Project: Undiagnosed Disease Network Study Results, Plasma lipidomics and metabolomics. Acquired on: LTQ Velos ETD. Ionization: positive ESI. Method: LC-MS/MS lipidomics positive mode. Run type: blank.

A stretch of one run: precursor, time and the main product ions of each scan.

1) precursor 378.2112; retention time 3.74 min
(101.105 390)
(111.086 438)
(113.097 427)
(115.156 544)
(123.078 415)
(141.158 314)
(155.130 200)
(157.157 506)
(248.154 326)
(342.295 235)
(343.187 466)
(359.432 271)
(360.296 765)
(361.245 999)

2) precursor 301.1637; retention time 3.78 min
(113.131 999)
(127.169 30)
(223.170 96)
(225.168 175)
(228.207 51)
(229.167 45)
(237.201 126)
(283.301 388)
(284.247 48)

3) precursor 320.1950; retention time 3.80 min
(97.090 50)
(113.056 178)
(114.052 90)
(115.156 121)
(123.165 32)
(141.140 37)
(157.194 41)
(159.099 49)
(285.199 108)
(301.165 40)
(302.351 247)
(303.165 999)

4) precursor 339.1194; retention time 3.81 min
(123.163 106)
(193.069 68)
(209.112 213)
(235.189 58)
(239.056 92)
(251.136 171)
(265.244 60)
(267.114 79)
(277.236 80)
(279.128 293)
(281.225 73)
(293.214 138)
(303.181 165)
(321.213 999)

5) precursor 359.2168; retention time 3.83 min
(109.049 86)
(173.197 93)
(219.252 162)
(229.117 97)
(233.208 106)
(271.175 218)
(281.091 134)
(283.977 96)
(299.191 121)
(313.365 154)
(323.282 240)
(324.272 110)
(341.320 999)
(342.213 221)

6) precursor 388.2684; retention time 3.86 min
(169.070 32)
(311.114 35)
(325.219 66)
(343.226 81)
(353.283 100)
(370.421 131)
(371.214 999)

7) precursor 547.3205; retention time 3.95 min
(343.264 94)
(417.283 362)
(427.189 90)
(449.202 112)
(459.420 164)
(470.206 95)
(485.450 104)
(487.384 232)
(489.370 124)
(511.292 132)
(512.370 176)
(528.486 232)
(529.460 999)
(530.423 593)

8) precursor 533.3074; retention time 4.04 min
(343.205 89)
(403.291 192)
(435.230 84)
(445.375 132)
(457.369 94)
(473.331 291)
(475.298 160)
(487.451 101)
(489.367 89)
(498.209 296)
(515.281 999)
(516.301 456)
(521.902 101)
(524.938 502)

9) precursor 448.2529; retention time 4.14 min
(97.072 235)
(99.032 196)
(109.074 198)
(113.021 169)
(115.086 232)
(123.007 196)
(157.069 218)
(169.095 443)
(204.127 162)
(318.149 473)
(413.173 479)
(429.416 155)
(430.372 466)
(431.225 999)

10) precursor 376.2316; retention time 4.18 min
(99.085 292)
(111.057 59)
(113.024 146)
(115.090 78)
(123.048 61)
(127.145 41)
(141.089 44)
(157.035 439)
(169.160 64)
(299.182 70)
(300.978 45)
(313.272 37)
(341.181 352)
(359.060 999)

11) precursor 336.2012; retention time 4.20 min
(99.035 128)
(101.061 102)
(109.078 66)
(111.069 67)
(115.108 94)
(123.144 92)
(234.212 66)
(248.286 80)
(276.186 182)
(278.296 139)
(300.254 77)
(301.148 108)
(318.206 999)
(319.171 446)

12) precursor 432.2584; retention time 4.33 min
(99.026 55)
(113.125 57)
(123.088 64)
(171.123 38)
(227.089 41)
(302.174 55)
(355.182 47)
(357.114 39)
(369.269 41)
(381.216 38)
(397.188 138)
(414.501 138)
(415.258 999)
(432.258 42)

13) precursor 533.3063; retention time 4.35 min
(343.228 98)
(403.253 386)
(445.322 116)
(457.301 115)
(471.347 93)
(473.287 335)
(475.201 217)
(487.429 113)
(497.254 126)
(498.247 172)
(515.242 999)
(516.287 657)
(524.763 648)
(533.301 599)

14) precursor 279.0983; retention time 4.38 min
(137.147 71)
(149.117 53)
(151.182 58)
(191.138 95)
(201.216 71)
(203.197 50)
(205.190 75)
(219.165 91)
(221.226 107)
(233.179 95)
(235.200 52)
(237.105 60)
(243.251 184)
(261.195 999)

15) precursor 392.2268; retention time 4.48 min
(99.021 448)
(109.042 116)
(111.100 121)
(113.084 353)
(115.040 145)
(123.108 177)
(148.987 131)
(157.053 323)
(329.243 144)
(341.145 138)
(357.238 339)
(373.328 437)
(374.367 999)
(375.183 985)

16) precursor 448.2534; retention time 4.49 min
(99.095 174)
(109.124 134)
(113.148 148)
(115.092 179)
(123.140 206)
(141.075 150)
(157.132 153)
(169.117 348)
(318.173 413)
(371.251 187)
(385.290 142)
(413.366 297)
(430.319 370)
(431.255 999)

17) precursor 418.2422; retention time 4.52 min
(99.034 120)
(111.059 57)
(113.079 79)
(115.115 75)
(123.119 89)
(157.168 89)
(169.063 70)
(341.208 132)
(355.196 63)
(373.315 105)
(383.194 297)
(399.379 63)
(400.406 307)
(401.223 999)

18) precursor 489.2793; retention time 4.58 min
(255.252 104)
(359.304 155)
(385.011 91)
(401.231 106)
(426.296 112)
(429.215 277)
(431.297 155)
(445.305 107)
(453.368 95)
(454.275 164)
(470.357 91)
(471.283 999)
(472.291 671)
(480.836 700)

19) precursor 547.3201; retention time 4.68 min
(345.254 99)
(359.205 107)
(417.343 452)
(459.405 146)
(473.351 89)
(487.330 336)
(489.303 198)
(503.363 155)
(511.357 120)
(512.369 277)
(528.661 366)
(529.428 999)
(530.301 688)
(538.670 125)

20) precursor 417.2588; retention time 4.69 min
(97.110 75)
(99.104 130)
(123.027 93)
(153.088 50)
(157.122 89)
(288.114 50)
(341.168 103)
(343.252 49)
(355.287 82)
(358.313 74)
(373.335 108)
(383.106 239)
(400.343 210)
(401.271 999)

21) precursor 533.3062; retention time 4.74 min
(403.295 277)
(433.210 106)
(445.297 197)
(473.187 382)
(475.124 307)
(487.342 160)
(489.343 124)
(497.305 139)
(498.359 260)
(514.591 254)
(515.352 999)
(516.285 727)
(521.919 179)
(524.859 720)

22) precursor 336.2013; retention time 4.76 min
(101.114 60)
(109.130 50)
(115.152 80)
(123.088 78)
(141.147 51)
(222.075 70)
(248.280 77)
(276.096 103)
(278.277 102)
(290.273 87)
(300.230 58)
(301.239 47)
(318.222 999)
(319.163 227)

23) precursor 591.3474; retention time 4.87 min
(347.208 121)
(401.264 131)
(403.266 157)
(461.235 581)
(487.325 147)
(491.319 175)
(493.097 169)
(503.402 222)
(531.206 441)
(533.440 193)
(547.249 149)
(556.436 193)
(573.431 999)
(574.367 525)

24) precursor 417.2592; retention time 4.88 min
(97.063 75)
(99.032 149)
(111.079 79)
(113.031 87)
(123.064 109)
(157.122 118)
(169.124 78)
(341.121 155)
(355.334 59)
(373.206 95)
(383.222 298)
(399.336 56)
(400.427 275)
(401.215 999)

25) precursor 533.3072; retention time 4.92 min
(403.305 333)
(433.424 178)
(445.407 213)
(456.509 131)
(459.032 125)
(473.174 414)
(475.391 192)
(487.535 137)
(497.719 177)
(498.461 162)
(514.609 132)
(515.433 999)
(516.320 528)
(524.980 419)

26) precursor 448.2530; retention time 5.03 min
(99.024 149)
(109.027 144)
(111.084 157)
(113.007 149)
(115.093 157)
(123.040 229)
(141.100 176)
(157.065 202)
(169.057 301)
(318.199 376)
(403.153 198)
(413.291 400)
(430.388 411)
(431.233 999)

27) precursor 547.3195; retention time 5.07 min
(359.296 60)
(403.169 64)
(417.252 279)
(433.415 81)
(449.260 60)
(459.242 191)
(487.361 190)
(489.444 111)
(501.428 66)
(503.348 105)
(511.317 72)
(512.348 163)
(529.192 999)
(530.270 524)

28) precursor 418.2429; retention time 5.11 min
(127.105 83)
(275.108 107)
(331.248 68)
(359.188 262)
(361.242 189)
(363.246 146)
(373.250 166)
(375.290 81)
(383.200 201)
(384.237 133)
(400.453 98)
(401.302 999)
(402.184 432)
(418.244 224)

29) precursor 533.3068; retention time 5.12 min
(343.225 103)
(403.223 221)
(445.382 152)
(471.501 119)
(473.302 362)
(474.828 152)
(475.455 168)
(497.351 156)
(498.304 229)
(514.509 151)
(515.361 999)
(516.319 647)
(521.782 131)
(524.856 497)

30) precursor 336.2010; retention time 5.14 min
(99.130 112)
(109.119 74)
(115.127 124)
(123.122 126)
(131.094 73)
(137.182 59)
(222.192 146)
(248.315 79)
(276.243 162)
(290.213 96)
(300.317 122)
(301.311 65)
(318.240 999)
(319.251 330)

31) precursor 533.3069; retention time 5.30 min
(402.790 106)
(403.392 244)
(445.397 150)
(473.242 325)
(475.422 208)
(487.458 134)
(489.210 110)
(497.472 118)
(498.411 287)
(514.770 147)
(515.407 999)
(516.391 626)
(521.945 117)
(524.902 720)

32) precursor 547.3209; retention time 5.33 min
(357.245 63)
(417.296 215)
(433.172 100)
(449.193 60)
(459.328 98)
(485.372 69)
(487.175 209)
(489.412 122)
(503.373 71)
(511.505 71)
(512.327 152)
(528.609 287)
(529.402 999)
(530.352 576)

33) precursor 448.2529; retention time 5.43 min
(99.025 186)
(113.095 112)
(115.041 178)
(123.155 153)
(141.148 155)
(157.125 111)
(169.082 309)
(204.153 112)
(318.271 325)
(403.275 165)
(413.224 378)
(429.402 159)
(430.301 390)
(431.242 999)

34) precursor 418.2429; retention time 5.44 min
(123.072 82)
(127.094 114)
(275.059 119)
(331.249 97)
(359.165 180)
(361.323 110)
(363.250 234)
(373.335 128)
(374.310 78)
(383.282 171)
(384.203 121)
(400.318 69)
(401.336 999)
(402.222 364)

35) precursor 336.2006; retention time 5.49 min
(115.109 94)
(123.106 133)
(131.165 64)
(137.178 71)
(164.127 75)
(218.219 62)
(248.301 112)
(276.278 131)
(278.270 99)
(292.209 67)
(300.283 131)
(301.280 76)
(318.291 999)
(319.138 372)

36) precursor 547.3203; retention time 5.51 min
(361.213 75)
(417.348 240)
(459.469 91)
(470.463 76)
(487.341 262)
(489.303 161)
(501.573 86)
(503.497 75)
(511.345 121)
(512.349 206)
(528.577 206)
(529.446 999)
(530.408 548)
(538.590 126)

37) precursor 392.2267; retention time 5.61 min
(97.043 254)
(99.065 316)
(111.112 169)
(112.997 242)
(115.056 169)
(123.132 222)
(149.087 166)
(157.110 289)
(329.333 153)
(332.260 193)
(357.202 319)
(373.315 563)
(374.277 999)
(375.187 931)

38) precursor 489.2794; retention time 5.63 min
(123.038 92)
(359.214 107)
(377.202 98)
(401.138 165)
(428.405 70)
(429.258 203)
(431.267 142)
(443.335 128)
(453.273 202)
(454.351 172)
(470.353 172)
(471.341 999)
(472.324 603)
(480.782 409)

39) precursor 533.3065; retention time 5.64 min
(343.309 108)
(403.354 324)
(445.345 170)
(473.355 498)
(475.402 221)
(487.384 116)
(489.383 122)
(497.242 193)
(498.307 283)
(514.693 206)
(515.424 999)
(516.314 547)
(521.888 116)
(524.867 409)

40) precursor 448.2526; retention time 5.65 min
(99.081 175)
(109.107 152)
(115.046 210)
(123.089 175)
(141.150 178)
(157.074 202)
(169.080 335)
(318.269 453)
(371.281 137)
(403.268 182)
(413.232 397)
(429.402 228)
(430.361 473)
(431.231 999)

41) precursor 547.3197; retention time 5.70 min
(359.363 55)
(417.255 204)
(447.320 62)
(459.416 82)
(487.428 126)
(489.428 145)
(501.417 98)
(503.331 69)
(511.358 72)
(512.365 141)
(529.306 999)
(530.379 481)
(538.084 55)
(538.976 55)

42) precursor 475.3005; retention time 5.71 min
(111.104 43)
(113.141 85)
(123.141 97)
(157.027 75)
(181.034 50)
(214.959 47)
(346.237 79)
(399.263 82)
(419.253 69)
(420.273 245)
(441.339 166)
(457.343 117)
(458.300 218)
(459.307 999)

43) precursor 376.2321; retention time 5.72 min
(97.046 123)
(99.056 333)
(109.140 61)
(113.017 90)
(115.083 80)
(123.054 70)
(157.018 478)
(169.174 77)
(299.223 70)
(316.294 77)
(341.127 370)
(357.275 101)
(358.255 269)
(359.153 999)

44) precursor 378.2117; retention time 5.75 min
(97.084 442)
(99.066 631)
(101.118 249)
(111.152 277)
(113.077 590)
(115.146 465)
(123.126 284)
(141.120 457)
(142.129 206)
(155.141 189)
(157.073 545)
(248.303 476)
(360.332 999)
(361.177 816)

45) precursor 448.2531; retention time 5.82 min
(99.050 205)
(109.112 145)
(113.084 157)
(115.051 206)
(123.142 155)
(141.177 221)
(157.067 176)
(169.108 329)
(318.185 495)
(403.156 330)
(413.352 411)
(429.403 291)
(430.455 492)
(431.221 999)

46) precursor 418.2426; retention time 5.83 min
(127.128 80)
(275.119 112)
(331.348 87)
(356.253 62)
(359.355 179)
(361.220 101)
(363.204 289)
(373.306 107)
(375.323 73)
(383.339 119)
(384.297 78)
(400.417 57)
(401.343 999)
(402.277 325)

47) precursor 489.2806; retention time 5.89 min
(369.263 76)
(401.291 115)
(425.337 74)
(429.232 215)
(431.306 130)
(443.299 74)
(445.403 74)
(447.286 78)
(453.424 123)
(454.314 132)
(470.521 187)
(471.390 999)
(472.400 473)
(480.788 362)

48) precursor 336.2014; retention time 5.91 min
(97.114 77)
(101.081 132)
(115.083 109)
(123.127 139)
(164.110 93)
(222.142 77)
(248.166 90)
(276.267 236)
(278.236 148)
(290.224 85)
(300.201 101)
(301.233 85)
(318.200 999)
(319.165 502)

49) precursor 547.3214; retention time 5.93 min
(417.381 194)
(459.249 131)
(475.263 56)
(487.411 179)
(489.169 136)
(501.483 67)
(503.505 72)
(511.416 94)
(512.404 107)
(528.703 178)
(529.473 999)
(530.400 633)
(538.196 247)
(538.943 62)

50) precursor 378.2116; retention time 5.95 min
(95.114 228)
(99.105 573)
(101.077 197)
(113.088 430)
(115.093 401)
(123.130 366)
(141.128 251)
(157.057 240)
(248.167 209)
(318.133 316)
(343.244 185)
(359.339 310)
(360.282 999)
(361.298 541)

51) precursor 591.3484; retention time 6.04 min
(219.236 72)
(347.371 100)
(461.318 259)
(477.412 73)
(503.518 149)
(529.530 137)
(531.302 327)
(533.410 248)
(545.494 84)
(547.471 82)
(555.454 93)
(556.408 113)
(573.394 999)
(574.451 618)

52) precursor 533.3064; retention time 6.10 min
(403.211 114)
(433.476 37)
(445.302 59)
(471.486 49)
(473.313 134)
(475.353 98)
(477.251 38)
(487.430 54)
(489.428 36)
(497.296 77)
(498.351 72)
(515.333 999)
(516.358 931)
(524.801 146)

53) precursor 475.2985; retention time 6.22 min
(113.021 85)
(123.074 100)
(157.114 63)
(181.046 60)
(346.173 117)
(364.171 77)
(399.322 75)
(416.294 62)
(419.249 213)
(420.224 594)
(441.216 182)
(457.352 203)
(458.326 233)
(459.270 999)

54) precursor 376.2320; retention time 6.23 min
(97.082 144)
(99.067 405)
(111.124 79)
(113.027 117)
(115.074 86)
(123.052 88)
(157.054 505)
(169.170 95)
(299.214 85)
(316.301 76)
(341.204 375)
(357.373 134)
(358.343 271)
(359.211 999)

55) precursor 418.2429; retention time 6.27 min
(97.065 99)
(99.050 139)
(111.114 83)
(113.053 64)
(115.076 56)
(123.122 106)
(157.050 142)
(169.129 62)
(341.155 114)
(358.279 89)
(383.208 217)
(399.394 116)
(400.351 333)
(401.198 999)

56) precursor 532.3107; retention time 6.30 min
(403.319 215)
(445.304 154)
(471.459 129)
(473.435 351)
(475.452 158)
(477.287 83)
(487.341 150)
(497.533 108)
(498.389 143)
(514.495 113)
(515.405 999)
(516.293 396)
(521.926 112)
(524.882 339)

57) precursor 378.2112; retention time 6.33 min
(97.047 420)
(98.990 634)
(111.098 268)
(113.050 467)
(115.050 548)
(123.096 378)
(137.167 192)
(141.092 377)
(157.135 467)
(248.138 337)
(318.055 213)
(359.343 275)
(360.261 999)
(361.174 620)

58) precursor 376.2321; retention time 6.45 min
(97.060 130)
(99.030 435)
(110.990 94)
(113.056 115)
(115.147 82)
(123.098 118)
(157.091 629)
(169.115 95)
(299.095 119)
(316.189 94)
(341.121 462)
(357.285 145)
(358.253 290)
(359.181 999)

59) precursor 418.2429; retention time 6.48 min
(123.025 88)
(275.185 78)
(289.215 56)
(331.315 157)
(359.185 148)
(361.275 98)
(363.152 434)
(373.329 91)
(377.271 73)
(383.350 115)
(384.287 59)
(400.365 86)
(401.320 999)
(402.306 216)

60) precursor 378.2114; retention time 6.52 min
(99.096 553)
(111.124 162)
(115.142 517)
(123.158 267)
(141.157 329)
(157.024 383)
(231.008 216)
(248.191 250)
(290.260 196)
(318.259 233)
(343.168 205)
(359.347 308)
(360.314 999)
(361.280 910)

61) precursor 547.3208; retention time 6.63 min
(417.258 110)
(459.288 93)
(471.328 55)
(485.474 67)
(487.453 116)
(489.358 105)
(501.428 67)
(503.181 77)
(511.315 67)
(512.279 102)
(528.548 157)
(529.397 999)
(530.371 494)
(538.457 45)

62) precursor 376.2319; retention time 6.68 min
(97.060 161)
(99.038 489)
(109.068 79)
(113.033 108)
(115.103 66)
(123.096 104)
(157.033 640)
(169.064 108)
(299.092 82)
(316.188 106)
(341.195 346)
(357.287 194)
(358.435 416)
(359.196 999)

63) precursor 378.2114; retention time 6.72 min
(99.067 892)
(109.131 221)
(113.112 405)
(115.155 701)
(123.144 565)
(141.168 312)
(157.188 750)
(248.266 511)
(318.260 380)
(342.296 213)
(343.299 280)
(359.370 341)
(360.349 999)
(361.236 546)

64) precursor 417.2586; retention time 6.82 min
(97.048 86)
(99.055 132)
(101.046 62)
(113.085 68)
(123.079 88)
(157.126 78)
(341.244 70)
(355.345 66)
(358.244 85)
(373.361 56)
(383.243 248)
(399.358 109)
(400.339 255)
(401.205 999)

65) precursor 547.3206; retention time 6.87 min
(326.966 37)
(417.300 73)
(459.323 78)
(471.430 32)
(485.485 41)
(487.328 115)
(489.344 66)
(501.510 43)
(503.450 43)
(511.206 53)
(512.300 51)
(529.318 999)
(530.354 423)
(538.530 56)

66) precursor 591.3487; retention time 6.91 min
(419.385 46)
(461.293 136)
(477.435 48)
(503.464 80)
(529.346 90)
(531.255 176)
(533.408 185)
(545.423 46)
(547.402 55)
(555.427 56)
(556.340 91)
(572.523 98)
(573.474 999)
(574.497 581)

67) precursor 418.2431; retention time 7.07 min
(123.109 66)
(275.274 66)
(289.195 65)
(331.318 160)
(359.238 116)
(361.169 115)
(363.195 714)
(373.323 102)
(375.379 80)
(377.259 62)
(383.381 108)
(384.337 73)
(401.345 999)
(402.368 154)

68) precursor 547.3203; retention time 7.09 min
(417.105 108)
(459.426 106)
(471.367 46)
(485.477 41)
(487.293 99)
(489.399 118)
(501.520 57)
(502.572 44)
(503.419 50)
(511.435 87)
(512.411 65)
(528.656 188)
(529.456 999)
(530.421 517)

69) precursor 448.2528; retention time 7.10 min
(99.121 309)
(115.154 150)
(123.156 166)
(141.142 382)
(169.069 319)
(289.096 223)
(290.143 303)
(318.218 414)
(371.175 180)
(403.183 425)
(413.245 421)
(429.448 290)
(430.341 541)
(431.306 999)

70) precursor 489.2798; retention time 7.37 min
(359.270 99)
(377.178 62)
(401.183 238)
(427.427 63)
(429.257 144)
(431.146 165)
(433.231 102)
(445.351 62)
(453.428 126)
(454.383 97)
(470.425 160)
(471.379 999)
(472.321 372)
(480.845 345)

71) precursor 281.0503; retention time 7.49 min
(123.036 79)
(137.163 55)
(165.185 34)
(193.157 107)
(203.178 43)
(209.245 48)
(221.158 153)
(223.078 96)
(235.173 179)
(239.214 55)
(245.235 184)
(262.274 50)
(263.214 999)
(281.047 315)

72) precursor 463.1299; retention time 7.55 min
(277.260 52)
(295.191 46)
(333.366 76)
(349.331 67)
(375.410 106)
(401.362 93)
(403.407 164)
(405.412 103)
(417.338 87)
(427.321 166)
(428.303 63)
(444.368 215)
(445.353 999)
(446.228 230)

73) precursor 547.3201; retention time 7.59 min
(417.362 160)
(447.403 59)
(459.435 88)
(485.376 44)
(487.221 188)
(489.379 112)
(501.403 60)
(503.288 79)
(511.438 107)
(512.392 68)
(528.672 215)
(529.458 999)
(530.386 532)
(538.343 56)

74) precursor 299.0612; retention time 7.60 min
(123.162 102)
(169.170 103)
(199.088 844)
(211.192 158)
(225.144 76)
(239.197 230)
(241.179 60)
(253.222 331)
(257.039 119)
(263.191 183)
(271.125 60)
(281.222 999)
(282.210 57)
(283.075 132)

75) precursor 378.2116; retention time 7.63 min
(95.092 147)
(97.092 341)
(99.114 519)
(101.045 295)
(113.098 299)
(115.045 324)
(123.105 147)
(141.105 222)
(157.148 311)
(195.006 178)
(248.011 291)
(318.141 186)
(360.337 999)
(361.171 652)

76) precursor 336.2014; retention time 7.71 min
(97.130 72)
(99.113 89)
(101.049 125)
(113.073 106)
(123.101 92)
(131.108 72)
(222.191 84)
(248.238 130)
(276.258 138)
(278.219 136)
(300.296 91)
(301.278 145)
(318.261 999)
(319.215 466)

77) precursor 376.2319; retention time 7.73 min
(97.082 148)
(99.046 411)
(111.045 75)
(113.138 90)
(123.047 90)
(157.063 521)
(169.077 84)
(299.093 138)
(316.066 117)
(340.389 73)
(341.240 391)
(357.388 126)
(358.390 370)
(359.232 999)

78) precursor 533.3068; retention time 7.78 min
(255.217 76)
(403.287 176)
(419.338 90)
(445.414 168)
(459.326 72)
(473.279 303)
(475.456 147)
(487.393 83)
(489.402 89)
(497.387 135)
(514.502 194)
(515.454 999)
(516.427 315)
(524.813 370)

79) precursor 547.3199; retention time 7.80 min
(417.235 207)
(443.336 57)
(459.327 132)
(473.458 67)
(485.531 82)
(487.303 152)
(489.332 105)
(501.480 80)
(503.425 82)
(511.195 108)
(512.430 130)
(528.709 333)
(529.506 999)
(530.397 452)

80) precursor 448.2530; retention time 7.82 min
(99.093 207)
(115.133 150)
(123.096 164)
(141.141 453)
(142.173 245)
(169.065 227)
(289.164 283)
(290.249 400)
(318.218 275)
(403.285 201)
(413.329 272)
(429.485 299)
(430.345 513)
(431.264 999)

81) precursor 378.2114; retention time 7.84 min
(97.116 436)
(99.029 572)
(101.103 216)
(113.074 334)
(115.030 513)
(123.162 314)
(157.169 419)
(195.168 253)
(248.235 227)
(318.193 235)
(343.224 203)
(359.236 313)
(360.255 999)
(361.191 685)

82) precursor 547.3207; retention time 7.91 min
(347.183 59)
(417.310 236)
(459.387 181)
(471.354 85)
(487.251 281)
(489.369 107)
(501.534 75)
(503.331 67)
(511.433 97)
(512.307 116)
(528.742 321)
(529.506 999)
(530.411 456)
(538.700 63)

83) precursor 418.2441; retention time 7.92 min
(123.139 75)
(275.208 113)
(293.198 65)
(319.246 63)
(331.240 97)
(359.201 202)
(361.215 148)
(363.212 177)
(373.302 126)
(375.388 73)
(383.281 125)
(400.401 137)
(401.330 999)
(402.329 326)

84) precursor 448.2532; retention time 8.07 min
(97.050 170)
(99.060 245)
(115.091 210)
(123.040 246)
(142.182 294)
(169.130 218)
(289.124 305)
(290.174 442)
(318.273 359)
(403.337 181)
(413.179 317)
(429.393 171)
(430.385 505)
(431.241 999)

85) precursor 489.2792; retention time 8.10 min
(359.232 98)
(377.268 74)
(389.328 72)
(401.268 259)
(429.195 215)
(431.247 134)
(445.372 79)
(453.361 146)
(454.302 109)
(470.417 144)
(471.399 999)
(472.317 332)
(478.134 83)
(480.834 477)

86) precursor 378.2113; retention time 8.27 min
(97.059 361)
(99.053 584)
(111.064 240)
(113.042 313)
(123.093 354)
(141.110 280)
(156.962 254)
(195.085 263)
(248.155 418)
(289.327 191)
(318.250 254)
(359.338 452)
(360.301 999)
(361.175 852)

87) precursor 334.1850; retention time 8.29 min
(97.109 345)
(99.103 254)
(101.110 328)
(111.137 145)
(113.121 156)
(123.122 193)
(149.172 208)
(157.167 249)
(169.100 181)
(171.109 332)
(274.203 170)
(306.245 142)
(316.385 733)
(317.298 999)

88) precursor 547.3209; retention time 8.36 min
(361.400 54)
(417.348 158)
(459.295 90)
(485.525 87)
(487.097 171)
(488.079 54)
(489.343 158)
(501.413 84)
(503.200 90)
(511.403 64)
(512.282 81)
(528.616 280)
(529.493 999)
(530.394 440)

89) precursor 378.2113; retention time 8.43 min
(97.046 548)
(98.998 564)
(101.123 384)
(113.088 470)
(115.150 538)
(123.076 297)
(141.134 300)
(157.177 359)
(195.174 317)
(248.198 365)
(318.148 387)
(359.363 380)
(360.297 999)
(361.211 857)

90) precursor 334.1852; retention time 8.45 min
(113.129 253)
(115.068 351)
(123.084 149)
(149.157 180)
(157.012 252)
(167.101 173)
(169.169 188)
(171.196 215)
(215.087 189)
(274.236 136)
(276.184 120)
(299.118 206)
(316.304 832)
(317.207 999)

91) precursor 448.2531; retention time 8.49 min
(99.136 164)
(123.153 166)
(142.078 186)
(169.168 209)
(204.073 165)
(289.034 297)
(290.122 464)
(318.106 482)
(371.149 164)
(403.281 209)
(413.299 267)
(429.328 358)
(430.408 668)
(431.233 999)
